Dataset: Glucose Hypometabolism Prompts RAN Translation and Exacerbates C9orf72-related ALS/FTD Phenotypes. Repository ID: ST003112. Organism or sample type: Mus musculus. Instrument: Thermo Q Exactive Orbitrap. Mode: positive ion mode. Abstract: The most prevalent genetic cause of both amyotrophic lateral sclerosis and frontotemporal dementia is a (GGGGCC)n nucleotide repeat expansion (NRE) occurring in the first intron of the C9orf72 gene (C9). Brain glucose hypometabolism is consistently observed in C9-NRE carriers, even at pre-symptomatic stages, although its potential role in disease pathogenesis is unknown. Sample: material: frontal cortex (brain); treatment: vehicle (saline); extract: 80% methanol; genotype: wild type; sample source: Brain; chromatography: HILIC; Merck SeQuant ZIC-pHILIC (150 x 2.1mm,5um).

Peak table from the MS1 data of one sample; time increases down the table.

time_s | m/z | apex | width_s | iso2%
307 | 164.106 | 2.5e5 | 19 | -
307 | 203.138 | 1.6e5 | 10 | -
307 | 111.091 | 1.2e5 | 7 | -
307 | 104.992 | 7.7e4 | 58 | -
307 | 170.153 | 7.3e4 | 13 | -
307 | 192.114 | 5.9e4 | 15 | -
307 | 244.169 | 4.4e4 | 10 | -
307 | 233.151 | 2.5e4 | 10 | -
308 | 102.127 | 4.4e5 | 5 | -
308 | 200.164 | 1.6e5 | 17 | -
308 | 136.055 | 9.2e4 | 4 | -
308 | 407.096 | 8.4e4 | 18 | -
308 | 170.117 | 6.6e4 | 14 | -
308 | 169.133 | 4.5e4 | 63 | -
308 | 448.073 | 3.1e4 | 11 | -
310 | 312.109 | 4.7e5 | 24 | -
310 | 840.247 | 9.5e4 | 15 | -
310 | 152.143 | 9.4e4 | 7 | -
310 | 116.143 | 7.8e4 | 13 | -
310 | 143.117 | 7.6e4 | 13 | -
310 | 186.148 | 7.4e4 | 10 | -
310 | 154.122 | 7.4e4 | 19 | -
310 | 224.127 | 6.3e4 | 28 | -
310 | 186.112 | 6.1e4 | 6 | -
310 | 206.138 | 6.1e4 | 8 | -
310 | 206.117 | 6.0e4 | 7 | -
310 | 170.128 | 5.7e4 | 32 | -
310 | 182.153 | 5.3e4 | 6 | -
310 | 168.138 | 5.0e4 | 19 | -
310 | 190.143 | 2.5e4 | 19 | -
311 | 150.127 | 3.9e5 | 34 | -
311 | 160.133 | 1.8e5 | 16 | -
311 | 140.143 | 1.3e5 | 8 | -
311 | 216.195 | 8.1e4 | 13 | -
311 | 187.053 | 6.2e4 | 11 | -
311 | 146.165 | 2.9e4 | 13 | -
312 | 186.091 | 1.5e5 | 15 | -
312 | 218.211 | 1.5e5 | 24 | -
312 | 461.179 | 6.9e4 | 24 | -
312 | 190.122 | 6.9e4 | 21 | -
312 | 818.265 | 6.1e4 | 13 | -
313 | 587.148 | 3.7e5 | 13 | -
313 | 136.055 | 1.1e5 | 20 | -
313 | 564.170 | 1.0e5 | 13 | -
313 | 350.093 | 1.0e5 | 13 | -
313 | 73.028 | 9.9e4 | 17 | -
313 | 586.151 | 7.5e4 | 15 | -
313 | 514.190 | 7.5e4 | 23 | -
313 | 633.166 | 7.1e4 | 13 | -
313 | 233.148 | 6.7e4 | 15 | -
314 | 565.166 | 4.6e5 | 13 | -
314 | 192.137 | 2.1e5 | 24 | -
314 | 542.188 | 1.9e5 | 17 | -
314 | 124.112 | 1.9e5 | 18 | -
314 | 311.113 | 1.4e5 | 22 | -
314 | 160.061 | 1.3e5 | 28 | -
314 | 250.050 | 1.1e5 | 15 | -
314 | 184.111 | 3.4e4 | 17 | -
314 | 71.012 | 3.3e4 | 17 | -
314 | 573.145 | 3.2e4 | 12 | -
314 | 211.180 | 3.1e4 | 6 | -
314 | 133.048 | 3.1e4 | 17 | -
316 | 234.076 | 4.6e5 | 18 | -
316 | 270.146 | 2.8e5 | 28 | -
316 | 298.114 | 9.0e4 | 18 | -
316 | 183.148 | 3.1e4 | 18 | -
316 | 156.020 | 2.9e4 | 11 | -
316 | 135.120 | 2.7e4 | 10 | -
317 | 268.126 | 4.1e5 | 19 | -
317 | 104.070 | 4.0e5 | 116 | -
317 | 178.071 | 1.0e5 | 12 | -
317 | 119.035 | 1.0e5 | 12 | -
317 | 162.127 | 8.1e4 | 19 | -
317 | 182.144 | 7.3e4 | 38 | -
317 | 588.150 | 6.9e4 | 12 | -
317 | 173.047 | 3.7e4 | 12 | -
317 | 135.053 | 3.5e4 | 22 | -
318 | 183.048 | 1.5e5 | 10 | -
318 | 230.211 | 9.6e4 | 24 | -
318 | 310.132 | 7.3e4 | 19 | -
318 | 160.096 | 3.0e4 | 22 | -
318 | 73.027 | 2.6e4 | 23 | -
319 | 134.117 | 4.1e5 | 14 | -
319 | 144.174 | 1.1e5 | 20 | -
319 | 268.062 | 9.2e4 | 8 | -
319 | 268.161 | 7.0e4 | 17 | -
319 | 313.112 | 6.9e4 | 18 | -
319 | 157.096 | 6.1e4 | 10 | -
319 | 160.169 | 6.1e4 | 23 | -
319 | 236.159 | 5.6e4 | 18 | -
319 | 214.098 | 3.3e4 | 14 | -
320 | 268.144 | 1.1e5 | 7 | -
320 | 194.084 | 9.1e4 | 16 | -
322 | 127.086 | 9.9e4 | 17 | -
322 | 257.112 | 8.5e4 | 14 | -
322 | 268.041 | 7.8e4 | 11 | -
322 | 223.107 | 5.6e4 | 14 | -
322 | 167.048 | 5.2e4 | 8 | -
322 | 210.087 | 4.7e4 | 14 | -
322 | 176.106 | 4.6e4 | 12 | -
